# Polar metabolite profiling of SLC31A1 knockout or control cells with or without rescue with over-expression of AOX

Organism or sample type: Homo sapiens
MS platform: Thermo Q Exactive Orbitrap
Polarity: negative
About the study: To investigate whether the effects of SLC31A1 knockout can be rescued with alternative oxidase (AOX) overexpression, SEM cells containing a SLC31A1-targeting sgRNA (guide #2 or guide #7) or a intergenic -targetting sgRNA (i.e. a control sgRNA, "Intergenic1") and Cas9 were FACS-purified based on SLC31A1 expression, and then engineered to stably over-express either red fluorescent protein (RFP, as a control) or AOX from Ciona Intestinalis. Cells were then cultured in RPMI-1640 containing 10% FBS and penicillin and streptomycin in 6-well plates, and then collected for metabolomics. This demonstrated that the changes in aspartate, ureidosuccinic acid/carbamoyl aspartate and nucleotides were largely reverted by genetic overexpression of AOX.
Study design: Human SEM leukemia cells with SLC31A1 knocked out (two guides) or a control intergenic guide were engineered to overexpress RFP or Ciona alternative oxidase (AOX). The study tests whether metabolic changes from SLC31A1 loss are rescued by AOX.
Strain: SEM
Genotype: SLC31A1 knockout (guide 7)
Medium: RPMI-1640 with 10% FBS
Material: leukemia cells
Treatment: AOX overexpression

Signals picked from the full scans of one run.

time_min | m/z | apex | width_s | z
3.61 | 395.995 | 1.1e6 | 6 | -
3.63 | 200.013 | 1.3e6 | 30 | -
3.63 | 178.987 | 1.1e6 | 7 | -
3.63 | 228.008 | 9.1e5 | 12 | -
3.68 | 139.023 | 1.4e6 | 6 | -
3.68 | 108.003 | 1.1e6 | 7 | -
3.68 | 139.030 | 1.1e6 | 12 | -
3.68 | 123.056 | 9.7e5 | 6 | -
3.68 | 275.013 | 9.5e5 | 16 | -
3.68 | 88.106 | 8.7e5 | 6 | -
3.68 | 228.997 | 7.4e5 | 3 | -
3.71 | 235.977 | 1.2e6 | 7 | -
3.71 | 128.964 | 1.1e6 | 10 | -
3.73 | 260.013 | 8.5e5 | 7 | -
3.73 | 261.228 | 6.4e5 | 7 | -
3.73 | 339.961 | 1.2e6 | 10 | -
3.76 | 76.748 | 9.9e5 | 24 | -
3.76 | 156.001 | 8.9e5 | 9 | -
3.78 | 291.957 | 1.4e6 | 49 | -
3.78 | 246.985 | 1.4e6 | 4 | -
3.78 | 178.987 | 9.5e5 | 9 | -
3.81 | 122.007 | 1.3e6 | 9 | -
3.81 | 207.982 | 1.3e6 | 6 | -
3.83 | 200.983 | 1.6e6 | 21 | -
3.83 | 138.942 | 1.1e6 | 15 | -
3.85 | 259.955 | 6.8e5 | 6 | -
3.86 | 176.984 | 1.1e6 | 10 | -
3.86 | 394.744 | 1.0e6 | 7 | -
3.88 | 302.015 | 1.4e6 | 10 | -
3.88 | 198.014 | 1.3e6 | 16 | -
3.88 | 291.957 | 1.1e6 | 6 | -
3.88 | 147.015 | 1.1e6 | 6 | -
3.88 | 76.748 | 8.7e5 | 6 | -
3.91 | 88.106 | 1.1e6 | 13 | -
3.95 | 307.015 | 1.5e6 | 33 | -
3.97 | 243.989 | 1.1e6 | 33 | -
4.00 | 230.995 | 1.5e6 | 6 | -
4.02 | 260.013 | 9.5e5 | 10 | -
4.03 | 307.129 | 1.0e6 | 30 | -
4.05 | 135.056 | 1.4e6 | 9 | -
4.05 | 175.976 | 1.2e6 | 6 | -
4.05 | 306.843 | 9.5e5 | 10 | -
4.05 | 255.234 | 7.7e5 | 10 | -
4.08 | 200.984 | 1.4e6 | 6 | -
4.08 | 78.906 | 1.1e6 | 16 | -
4.15 | 178.987 | 1.5e6 | 10 | -
4.15 | 88.106 | 1.1e6 | 7 | -
4.17 | 258.034 | 1.2e6 | 7 | -
4.23 | 227.011 | 1.2e6 | 6 | -
4.23 | 76.748 | 1.2e6 | 9 | -
4.28 | 139.030 | 1.3e6 | 28 | -
4.29 | 260.013 | 1.0e6 | 7 | -
4.33 | 198.986 | 1.3e6 | 6 | -
4.33 | 306.841 | 1.2e6 | 6 | -
4.35 | 379.008 | 1.6e6 | 21 | -
4.35 | 138.942 | 1.2e6 | 19 | -
4.40 | 78.906 | 1.2e6 | 7 | -
4.42 | 260.013 | 1.1e6 | 9 | -
4.42 | 261.990 | 1.4e6 | 7 | -
4.42 | 263.974 | 9.0e5 | 7 | -
4.44 | 303.957 | 9.4e5 | 6 | -
4.45 | 200.984 | 1.5e6 | 6 | -
4.45 | 147.015 | 1.3e6 | 15 | -
4.47 | 88.106 | 1.6e6 | 15 | -
4.47 | 307.129 | 1.4e6 | 10 | -
4.47 | 129.019 | 1.4e6 | 6 | -
4.50 | 156.001 | 1.6e6 | 6 | -
4.50 | 228.997 | 1.3e6 | 36 | -
4.52 | 140.990 | 1.6e6 | 12 | -
4.52 | 305.979 | 1.1e6 | 6 | -
4.54 | 273.961 | 9.6e5 | 12 | -
4.57 | 399.961 | 1.4e6 | 3 | -
4.59 | 306.843 | 1.3e6 | 4 | -
4.59 | 303.957 | 9.4e5 | 7 | -
4.62 | 302.015 | 1.2e6 | 43 | -
4.67 | 255.233 | 5.2e5 | 6 | -
4.67 | 229.016 | 1.6e6 | 7 | -
4.69 | 263.974 | 7.0e5 | 6 | -
4.70 | 228.997 | 9.9e5 | 15 | -
4.72 | 306.841 | 1.2e6 | 3 | -
4.72 | 76.748 | 1.0e6 | 6 | -
4.74 | 246.985 | 1.4e6 | 4 | -
4.79 | 139.029 | 1.4e6 | 6 | -
4.79 | 197.006 | 1.0e6 | 7 | -
4.87 | 302.015 | 1.3e6 | 27 | -
4.91 | 303.957 | 9.5e5 | 15 | -
4.92 | 273.984 | 1.5e6 | 6 | -
4.97 | 169.995 | 1.5e6 | 7 | -
4.99 | 229.962 | 1.4e6 | 41 | -
4.99 | 307.033 | 1.1e6 | 9 | -
4.99 | 275.013 | 1.5e6 | 10 | -
5.02 | 76.748 | 1.5e6 | 18 | -
5.04 | 260.013 | 1.1e6 | 13 | -
5.04 | 246.986 | 1.4e6 | 5 | -
5.07 | 108.004 | 1.6e6 | 6 | -
5.09 | 140.990 | 1.5e6 | 13 | -
5.09 | 78.906 | 1.5e6 | 24 | -
5.14 | 235.978 | 1.5e6 | 4 | -
5.18 | 257.880 | 1.5e6 | 6 | -
5.24 | 310.978 | 1.1e6 | 14 | -
5.26 | 335.016 | 8.0e5 | 12 | -
5.26 | 258.027 | 1.1e6 | 8 | -
5.26 | 292.965 | 1.1e6 | 7 | -
5.26 | 154.048 | 1.0e6 | 6 | -
5.26 | 255.233 | 1.0e6 | 34 | -
5.26 | 167.988 | 8.2e5 | 6 | -
5.29 | 170.020 | 1.2e6 | 7 | -
5.29 | 189.979 | 9.7e5 | 7 | -
5.29 | 184.023 | 9.3e5 | 18 | -
5.31 | 215.988 | 1.3e6 | 10 | -
5.31 | 241.975 | 1.3e6 | 6 | -
5.31 | 428.935 | 1.2e6 | 24 | -
5.31 | 217.021 | 1.1e6 | 9 | -
5.31 | 234.970 | 1.0e6 | 9 | -
5.31 | 277.009 | 8.8e5 | 10 | -
5.31 | 149.998 | 8.1e5 | 9 | -
5.33 | 260.013 | 5.2e5 | 15 | -
5.34 | 150.002 | 1.5e6 | 38 | -
5.34 | 257.937 | 1.2e6 | 7 | -
5.34 | 138.943 | 5.7e5 | 10 | -
5.36 | 87.996 | 9.7e5 | 6 | -
5.36 | 200.013 | 8.4e5 | 35 | -
5.36 | 76.748 | 5.7e5 | 6 | -
5.36 | 274.000 | 4.4e5 | 7 | -
5.39 | 618.959 | 7.2e5 | 7 | -
5.39 | 261.061 | 5.5e5 | 16 | -
5.41 | 189.992 | 1.1e6 | 22 | -
5.41 | 246.023 | 9.5e5 | 10 | -
5.41 | 175.486 | 9.0e5 | 6 | -
5.46 | 154.004 | 1.2e6 | 7 | -
5.46 | 121.030 | 6.9e5 | 7 | -
5.49 | 159.030 | 9.2e5 | 25 | -
5.49 | 230.008 | 8.9e5 | 8 | -
5.51 | 258.018 | 1.2e6 | 22 | -
5.51 | 175.025 | 1.6e6 | 19 | -
5.51 | 140.990 | 6.5e5 | 18 | -
5.51 | 76.748 | 4.6e5 | 12 | -
5.53 | 303.957 | 3.6e5 | 13 | -
5.56 | 179.996 | 1.0e6 | 13 | -
5.58 | 394.881 | 1.3e6 | 15 | -
5.58 | 399.961 | 4.9e5 | 6 | -
5.58 | 128.035 | 8.1e5 | 21 | -
5.58 | 273.999 | 5.9e5 | 7 | -
5.60 | 277.990 | 1.0e6 | 6 | -
5.61 | 395.181 | 1.5e6 | 7 | -
5.61 | 87.996 | 1.0e6 | 6 | -
5.61 | 306.843 | 5.2e5 | 9 | -
5.61 | 153.946 | 4.7e5 | 10 | -
5.63 | 152.984 | 1.1e6 | 9 | -
5.63 | 149.998 | 9.5e5 | 21 | -
5.63 | 152.985 | 8.6e5 | 7 | -
5.63 | 197.977 | 6.5e5 | 6 | -
5.63 | 194.011 | 5.0e5 | 6 | -
5.66 | 154.996 | 1.1e6 | 18 | -
5.66 | 229.999 | 6.5e5 | 12 | -
5.66 | 87.009 | 4.3e5 | 6 | -
5.71 | 141.019 | 1.5e6 | 19 | -
5.71 | 307.003 | 1.4e6 | 10 | -
5.71 | 257.866 | 9.7e5 | 3 | -
5.71 | 111.994 | 9.3e5 | 21 | -
5.71 | 121.029 | 7.2e5 | 6 | -
5.71 | 261.061 | 4.7e5 | 3 | -
5.71 | 199.991 | 4.5e5 | 9 | -
5.73 | 306.971 | 1.0e6 | 7 | -
5.73 | 306.962 | 6.9e5 | 7 | -
5.73 | 307.129 | 4.6e5 | 4 | -
5.73 | 180.988 | 4.2e5 | 9 | -
5.75 | 243.990 | 5.0e5 | 34 | -
5.76 | 83.014 | 8.0e5 | 22 | -
5.76 | 230.995 | 4.6e5 | 6 | -
5.78 | 415.010 | 4.4e5 | 22 | -
5.78 | 306.842 | 4.0e5 | 4 | -
5.78 | 257.874 | 1.6e6 | 11 | -
5.78 | 87.997 | 1.0e6 | 9 | -
5.78 | 152.985 | 1.0e6 | 9 | -
5.78 | 394.916 | 8.4e5 | 7 | -
5.78 | 108.003 | 8.1e5 | 6 | -
5.78 | 201.021 | 7.4e5 | 41 | -
5.78 | 235.978 | 6.5e5 | 12 | -
5.78 | 202.987 | 6.2e5 | 7 | -
5.78 | 258.026 | 5.4e5 | 13 | -
5.78 | 335.017 | 3.7e5 | 10 | -
5.81 | 395.995 | 9.2e5 | 10 | -
5.81 | 215.987 | 5.5e5 | 10 | -
5.83 | 85.029 | 1.3e6 | 24 | -
5.83 | 258.091 | 1.3e6 | 4 | -
5.83 | 154.015 | 6.9e5 | 35 | -
5.83 | 246.023 | 6.8e5 | 4 | -
5.83 | 135.030 | 5.6e5 | 10 | -
5.85 | 154.996 | 1.0e6 | 10 | -
5.85 | 228.997 | 3.5e5 | 6 | -
5.87 | 394.879 | 7.7e5 | 6 | -
5.88 | 102.020 | 1.1e6 | 22 | -
5.88 | 395.183 | 9.3e5 | 3 | -
5.88 | 123.986 | 8.7e5 | 27 | -
5.88 | 130.023 | 5.3e5 | 10 | -
5.90 | 257.930 | 2.9e5 | 7 | -
5.93 | 307.003 | 1.1e6 | 10 | -
5.93 | 87.009 | 8.3e5 | 38 | -
5.93 | 352.981 | 7.6e5 | 19 | -
5.93 | 167.988 | 4.1e5 | 6 | -
5.95 | 289.037 | 8.0e5 | 2 | -
5.95 | 391.034 | 6.8e5 | 18 | -
5.95 | 145.014 | 1.1e6 | 19 | -
5.95 | 87.996 | 1.1e6 | 7 | -
5.95 | 152.985 | 9.0e5 | 10 | -
5.95 | 759.974 | 6.9e5 | 9 | -
5.95 | 149.998 | 5.4e5 | 13 | -
5.95 | 234.970 | 4.1e5 | 7 | -
5.98 | 94.996 | 1.0e6 | 13 | -
5.98 | 179.996 | 6.7e5 | 21 | -
6.00 | 395.050 | 9.8e5 | 18 | -
6.00 | 257.945 | 8.6e5 | 15 | -
6.00 | 394.741 | 6.2e5 | 7 | -
6.00 | 394.765 | 1.1e6 | 7 | -
6.00 | 234.985 | 4.4e5 | 6 | -
6.00 | 335.016 | 3.9e5 | 7 | -
6.00 | 283.264 | 3.6e5 | 9 | -
6.02 | 395.926 | 8.5e5 | 53 | -
6.02 | 338.958 | 5.5e5 | 48 | -
6.03 | 106.996 | 1.1e6 | 6 | -
6.03 | 261.974 | 7.6e5 | 24 | -
6.03 | 184.023 | 4.7e5 | 7 | -
6.03 | 203.083 | 4.5e5 | 6 | -
6.03 | 147.020 | 4.0e5 | 6 | -
6.05 | 257.938 | 5.1e5 | 7 | -
6.07 | 258.019 | 5.8e5 | 6 | -
6.08 | 121.030 | 6.7e5 | 22 | -
6.08 | 310.978 | 4.1e5 | 12 | -
6.09 | 258.004 | 1.2e6 | 27 | -
6.10 | 307.003 | 1.1e6 | 6 | -
6.10 | 152.985 | 1.0e6 | 10 | -
6.10 | 395.995 | 9.4e5 | 13 | -
6.10 | 108.003 | 6.8e5 | 12 | -
6.10 | 258.087 | 6.1e5 | 7 | -
6.10 | 88.107 | 5.0e5 | 12 | -
6.10 | 167.988 | 4.7e5 | 9 | -
6.10 | 306.842 | 3.6e5 | 12 | -
6.10 | 98.994 | 3.3e5 | 10 | -
6.12 | 222.982 | 6.2e5 | 7 | -
6.12 | 286.920 | 6.1e5 | 9 | -
6.12 | 352.981 | 5.4e5 | 7 | -
6.12 | 123.009 | 3.7e5 | 6 | -
6.12 | 205.974 | 3.5e5 | 6 | -
6.14 | 395.036 | 1.6e6 | 15 | -
6.15 | 258.977 | 1.3e6 | 15 | -
6.15 | 126.968 | 6.9e5 | 12 | -
6.15 | 111.994 | 4.6e5 | 7 | -
6.15 | 234.985 | 3.8e5 | 14 | -
6.17 | 152.985 | 9.8e5 | 9 | -
6.17 | 139.985 | 5.5e5 | 10 | -
6.17 | 244.007 | 4.0e5 | 6 | -
6.20 | 259.970 | 6.5e5 | 24 | -
6.20 | 215.988 | 5.8e5 | 7 | -
6.20 | 584.976 | 3.9e5 | 7 | -
6.22 | 257.946 | 5.1e5 | 6 | -
6.22 | 135.986 | 1.5e6 | 34 | -
6.22 | 124.987 | 6.3e5 | 7 | -
6.24 | 394.882 | 9.8e5 | 15 | -
6.24 | 394.746 | 8.4e5 | 10 | -
6.24 | 396.022 | 6.3e5 | 9 | -
6.24 | 307.015 | 6.0e5 | 15 | -
6.24 | 399.961 | 3.1e5 | 7 | -
6.25 | 307.003 | 1.0e6 | 7 | -
6.25 | 102.020 | 4.2e5 | 6 | -
6.25 | 307.129 | 4.2e5 | 7 | -
6.25 | 395.759 | 3.4e5 | 16 | -
6.25 | 76.748 | 2.8e5 | 7 | -
6.27 | 759.974 | 7.4e5 | 12 | -
6.27 | 108.003 | 5.9e5 | 9 | -
6.27 | 154.048 | 3.8e5 | 15 | -
6.27 | 335.017 | 2.9e5 | 8 | -
6.30 | 145.014 | 8.7e5 | 18 | -
6.32 | 323.062 | 2.8e5 | 11 | -
6.32 | 135.030 | 6.1e5 | 34 | -
6.34 | 235.978 | 2.6e5 | 9 | -
6.35 | 198.002 | 7.6e5 | 9 | -
6.35 | 153.946 | 4.1e5 | 12 | -
6.37 | 306.971 | 1.2e6 | 6 | -
6.37 | 164.018 | 5.4e5 | 19 | -
6.37 | 306.844 | 3.5e5 | 9 | -
6.37 | 241.974 | 3.1e5 | 9 | -
6.40 | 87.997 | 1.2e6 | 9 | -
6.40 | 258.093 | 9.4e5 | 7 | -
6.40 | 232.993 | 8.8e5 | 10 | -
6.40 | 156.996 | 4.1e5 | 10 | -
6.40 | 307.129 | 3.7e5 | 9 | -
6.40 | 396.178 | 3.0e5 | 7 | -
6.42 | 812.924 | 1.5e6 | 77 | -
6.42 | 277.992 | 1.3e6 | 22 | -
6.42 | 154.996 | 9.5e5 | 19 | -
6.42 | 594.979 | 5.1e5 | 19 | -
6.42 | 98.994 | 3.2e5 | 13 | -
6.42 | 338.958 | 2.6e5 | 6 | -
6.44 | 395.051 | 9.6e5 | 19 | -
6.44 | 257.945 | 5.8e5 | 9 | -
6.45 | 258.977 | 1.2e6 | 6 | -
6.45 | 201.021 | 4.2e5 | 12 | -
6.45 | 217.021 | 3.8e5 | 10 | -
6.45 | 243.990 | 3.5e5 | 20 | -
6.47 | 395.187 | 1.0e6 | 8 | -
6.47 | 257.873 | 9.5e5 | 10 | -
6.47 | 177.979 | 7.3e5 | 19 | -
6.47 | 123.986 | 4.4e5 | 18 | -
6.50 | 106.996 | 9.6e5 | 10 | -
6.50 | 156.001 | 5.3e5 | 19 | -
6.50 | 139.985 | 5.0e5 | 12 | -
6.50 | 108.003 | 4.5e5 | 9 | -
6.50 | 189.992 | 4.2e5 | 7 | -
6.50 | 75.009 | 3.5e5 | 9 | -
6.50 | 71.014 | 3.2e5 | 7 | -
6.50 | 76.748 | 2.7e5 | 9 | -
6.54 | 396.022 | 6.2e5 | 24 | -
6.55 | 171.015 | 5.6e5 | 13 | -
6.57 | 395.036 | 1.4e6 | 18 | -
6.57 | 152.985 | 8.7e5 | 22 | -
6.57 | 416.947 | 6.7e5 | 41 | -
6.57 | 795.942 | 4.7e5 | 7 | -
6.57 | 88.107 | 4.2e5 | 10 | -
6.57 | 584.977 | 4.2e5 | 12 | -
6.57 | 372.957 | 2.4e5 | 10 | -
6.59 | 395.168 | 1.2e6 | 10 | -
6.59 | 396.909 | 4.5e5 | 12 | -
6.60 | 108.003 | 5.0e5 | 7 | -
6.60 | 396.176 | 2.2e5 | 7 | -
6.61 | 394.883 | 9.0e5 | 24 | -
6.61 | 307.015 | 3.8e5 | 18 | -
6.62 | 394.750 | 1.0e6 | 5 | -
6.62 | 167.988 | 4.5e5 | 10 | -
6.62 | 130.087 | 3.9e5 | 18 | -
6.62 | 88.107 | 3.6e5 | 15 | -
6.65 | 153.992 | 1.2e6 | 7 | -
6.65 | 306.971 | 6.1e5 | 6 | -
6.65 | 306.844 | 2.1e5 | 6 | -
6.67 | 174.984 | 1.3e6 | 9 | -
6.67 | 154.963 | 1.0e6 | 12 | -
6.67 | 229.016 | 4.1e5 | 7 | -
6.67 | 94.996 | 3.2e5 | 10 | -
6.67 | 378.970 | 2.8e5 | 12 | -
6.69 | 99.009 | 1.3e6 | 15 | -
6.69 | 246.023 | 6.1e5 | 38 | -
6.69 | 257.868 | 4.0e5 | 7 | -
6.69 | 164.989 | 2.6e5 | 6 | -
6.71 | 307.128 | 2.0e5 | 7 | -
6.72 | 121.030 | 8.8e5 | 81 | -
6.72 | 156.996 | 3.2e5 | 10 | -
6.72 | 143.108 | 2.8e5 | 69 | -
6.72 | 625.953 | 2.4e5 | 6 | -
6.74 | 168.984 | 3.3e5 | 9 | -
6.76 | 394.747 | 4.8e5 | 7 | -
6.76 | 270.042 | 1.9e5 | 23 | -
6.77 | 134.007 | 2.6e5 | 9 | -
6.77 | 131.035 | 1.8e5 | 6 | -
6.79 | 362.971 | 1.5e5 | 6 | -
6.79 | 759.975 | 9.7e5 | 30 | 1
6.79 | 288.918 | 1.4e5 | 5 | -
6.82 | 153.992 | 9.5e5 | 9 | -
6.82 | 813.927 | 5.2e5 | 19 | -
6.82 | 154.996 | 4.4e5 | 18 | -
6.82 | 108.003 | 2.8e5 | 9 | -
6.82 | 382.965 | 2.5e5 | 18 | -
6.82 | 244.007 | 1.3e5 | 9 | -
6.84 | 291.053 | 2.6e5 | 6 | -
6.84 | 247.063 | 5.3e5 | 6 | -
6.84 | 201.026 | 4.5e5 | 27 | -
6.84 | 151.051 | 2.6e5 | 25 | -
6.84 | 166.015 | 2.6e5 | 67 | -
6.84 | 301.057 | 1.9e5 | 6 | -
6.84 | 226.018 | 1.5e5 | 8 | -
6.84 | 372.958 | 1.5e5 | 8 | -
6.87 | 395.000 | 8.1e5 | 9 | -
6.87 | 203.037 | 6.5e5 | 19 | -
6.87 | 289.057 | 2.5e5 | 3 | -
6.87 | 316.040 | 2.2e5 | 17 | -
6.87 | 109.041 | 2.2e5 | 22 | -
6.87 | 556.982 | 1.7e5 | 7 | -
6.87 | 122.007 | 1.7e5 | 13 | -
6.87 | 305.970 | 1.4e5 | 4 | -
6.89 | 245.015 | 1.4e6 | 34 | -
6.89 | 276.017 | 1.0e6 | 32 | -
6.89 | 398.957 | 9.2e5 | 13 | -
6.89 | 594.979 | 6.9e5 | 6 | 1
6.89 | 363.039 | 5.3e5 | 13 | -
6.89 | 395.186 | 3.9e5 | 9 | -
6.89 | 286.920 | 3.8e5 | 35 | -
6.89 | 247.027 | 2.2e5 | 7 | -
6.89 | 319.048 | 1.3e6 | 11 | -
6.89 | 275.021 | 6.8e5 | 13 | -
6.89 | 153.992 | 6.4e5 | 9 | -
6.89 | 71.014 | 4.4e5 | 12 | -
6.89 | 116.035 | 3.5e5 | 42 | -
6.89 | 318.052 | 3.3e5 | 11 | -
6.89 | 159.011 | 2.7e5 | 10 | -
6.89 | 139.999 | 1.4e5 | 12 | -
6.91 | 518.963 | 1.6e5 | 15 | -
6.92 | 207.051 | 6.0e5 | 25 | -
6.92 | 306.967 | 3.5e5 | 6 | -
6.92 | 814.921 | 2.5e5 | 7 | -
6.92 | 280.105 | 2.1e5 | 6 | -
6.92 | 118.030 | 1.9e5 | 52 | -
